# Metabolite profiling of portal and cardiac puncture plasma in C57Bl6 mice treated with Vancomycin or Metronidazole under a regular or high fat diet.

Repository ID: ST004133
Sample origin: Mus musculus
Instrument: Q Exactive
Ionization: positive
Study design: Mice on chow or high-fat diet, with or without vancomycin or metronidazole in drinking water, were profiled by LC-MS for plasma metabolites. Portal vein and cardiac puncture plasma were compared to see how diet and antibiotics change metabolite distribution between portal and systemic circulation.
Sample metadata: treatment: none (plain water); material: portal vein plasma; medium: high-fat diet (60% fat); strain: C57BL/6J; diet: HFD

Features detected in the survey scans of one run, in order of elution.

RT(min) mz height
1.79 226.106 4.1e5
1.79 491.282 3.0e5
1.79 290.157 2.8e5
1.80 135.080 1.9e6
1.80 173.116 5.6e5
1.80 313.139 4.6e5
1.80 330.188 3.8e5
1.80 520.506 3.6e5
1.80 293.172 3.0e5
1.80 159.935 2.6e5
1.80 111.019 2.4e5
1.80 313.162 2.4e5
1.80 387.199 2.3e6
1.80 237.110 1.3e6
1.80 329.193 1.3e6
1.80 363.262 9.8e5
1.80 375.152 8.9e5
1.80 441.206 8.1e5
1.80 405.208 6.2e5
1.80 146.059 6.0e5
1.80 143.106 5.9e5
1.80 282.168 5.4e5
1.80 251.126 5.4e5
1.80 370.105 4.9e5
1.80 265.178 2.9e5
1.81 422.235 2.4e6
1.81 222.057 1.9e6
1.81 437.190 1.8e6
1.81 256.153 1.7e6
1.81 269.127 1.6e6
1.81 299.183 1.5e6
1.81 254.137 1.4e6
1.81 225.147 1.1e6
1.81 270.168 1.0e6
1.81 260.184 1.0e6
1.81 232.153 9.8e5
1.81 406.313 7.8e5
1.81 132.044 5.9e5
1.81 265.142 4.5e5
1.81 641.255 4.5e5
1.81 302.194 3.7e5
1.81 389.168 3.7e5
1.81 258.132 2.9e5
1.81 286.199 2.8e5
1.81 304.246 2.4e5
1.81 358.145 2.2e5
1.81 223.131 2.8e6
1.81 460.266 2.4e6
1.81 157.085 1.4e6
1.81 278.194 1.3e6
1.81 283.150 1.1e6
1.81 185.116 7.8e5
1.81 287.147 7.7e5
1.81 107.085 6.3e5
1.81 295.115 6.0e5
1.81 397.198 5.5e5
1.81 453.164 4.6e5
1.81 322.183 4.6e5
1.81 357.141 4.2e5
1.81 398.201 2.7e5
1.82 136.021 1.6e6
1.82 285.092 8.8e5
1.82 227.163 8.2e5
1.82 369.222 6.9e5
1.82 427.191 6.6e5
1.82 167.106 5.4e5
1.82 181.121 5.1e5
1.82 131.533 3.8e5
1.82 309.165 8.2e5
1.82 175.095 6.7e5
1.82 423.239 5.0e5
1.82 173.132 2.9e5
1.82 240.130 2.7e5
1.82 272.148 2.5e5
1.82 316.173 2.5e5
1.82 362.214 2.3e5
1.83 244.189 2.1e6
1.83 286.163 1.7e6
1.83 245.173 1.4e6
1.83 193.121 7.4e5
1.83 611.244 4.3e5
1.83 262.199 3.3e5
1.83 314.202 3.2e5
1.83 300.186 3.0e5
1.83 268.160 2.4e5
1.83 219.136 2.2e5
1.83 123.080 3.0e6
1.83 253.142 2.8e6
1.83 211.132 1.0e6
1.83 198.184 9.1e5
1.83 208.168 6.3e5
1.83 214.151 6.1e5
1.83 209.176 4.5e5
1.83 78.802 3.2e5
1.83 240.121 3.1e5
1.83 232.026 2.9e5
1.83 263.126 2.6e5
1.83 387.190 1.5e6
1.83 202.143 3.8e5
1.83 111.020 3.8e5
1.83 234.132 2.7e5
1.84 378.282 2.4e6
1.84 408.220 1.2e6
1.84 267.157 9.2e5
1.84 209.152 6.3e5
1.84 462.275 6.1e5
1.84 81.069 5.0e5
1.84 73.264 4.2e5
1.84 191.142 3.4e5
1.84 269.135 2.6e6
1.84 231.158 1.5e6
1.84 373.183 1.2e6
1.84 325.115 9.5e5
1.84 331.209 5.8e5
1.84 445.240 5.5e5
1.84 248.184 5.3e5
1.84 480.277 4.7e5
1.84 254.145 4.2e5
1.84 529.334 4.1e5
1.84 285.121 4.1e5
1.84 284.192 3.2e5
1.84 311.219 3.0e5
1.85 387.177 1.7e6
1.85 359.167 6.7e5
1.85 323.181 5.0e5
1.85 157.121 4.0e5
1.85 143.069 4.0e5
1.85 413.175 2.7e5
1.85 404.204 1.3e6
1.85 209.116 1.2e6
1.85 293.134 5.2e5
1.85 346.256 4.6e5
1.85 133.100 4.0e5
1.86 478.194 1.5e6
1.86 394.204 7.4e5
1.86 176.070 7.2e5
1.86 179.106 6.0e5
1.86 311.123 4.9e5
1.86 270.138 3.0e5
1.86 336.235 2.2e6
1.86 242.137 1.9e6
1.86 283.188 1.6e6
1.86 197.116 1.4e6
1.86 81.069 7.8e5
1.86 364.266 6.3e5
1.86 129.054 5.5e5
1.86 345.152 5.2e5
1.86 378.354 4.8e5
1.86 380.189 4.5e5
1.86 388.181 4.5e5
1.86 139.111 4.2e5
1.86 151.111 4.0e5
1.86 261.147 3.9e5
1.86 240.085 3.6e5
1.86 207.100 3.2e5
1.87 153.090 2.4e6
1.87 341.191 1.3e6
1.87 310.059 6.2e5
1.87 111.043 5.5e5
1.87 429.282 3.6e5
1.87 277.141 2.9e5
1.87 639.755 2.7e5
1.87 420.219 2.3e5
1.87 331.163 1.8e5
1.87 137.059 2.2e6
1.87 250.163 8.6e5
1.87 228.122 6.3e5
1.87 347.313 5.1e5
1.87 274.165 4.2e5
1.87 356.130 4.1e5
1.87 115.075 2.1e5
1.87 304.210 2.1e6
1.87 279.017 1.4e6
1.87 137.095 9.5e5
1.87 192.137 5.5e5
1.87 191.163 3.5e5
1.87 70.010 3.2e5
1.87 316.209 2.9e5
1.87 147.064 2.9e5
1.88 461.217 9.9e5
1.88 163.074 7.4e5
1.88 211.095 6.4e5
1.88 214.106 5.5e5
1.88 127.075 5.2e5
1.88 317.193 5.0e5
1.88 343.126 3.3e5
1.88 442.203 3.3e5
1.88 145.049 2.8e5
1.88 657.250 2.6e5
1.88 221.077 2.4e5
1.88 292.201 2.0e5
1.88 239.126 1.4e6
1.88 256.116 1.1e6
1.88 350.324 1.1e6
1.88 364.339 1.0e6
1.88 190.106 9.2e5
1.88 81.069 7.9e5
1.88 165.090 6.3e5
1.88 205.121 6.2e5
1.88 359.157 4.8e5
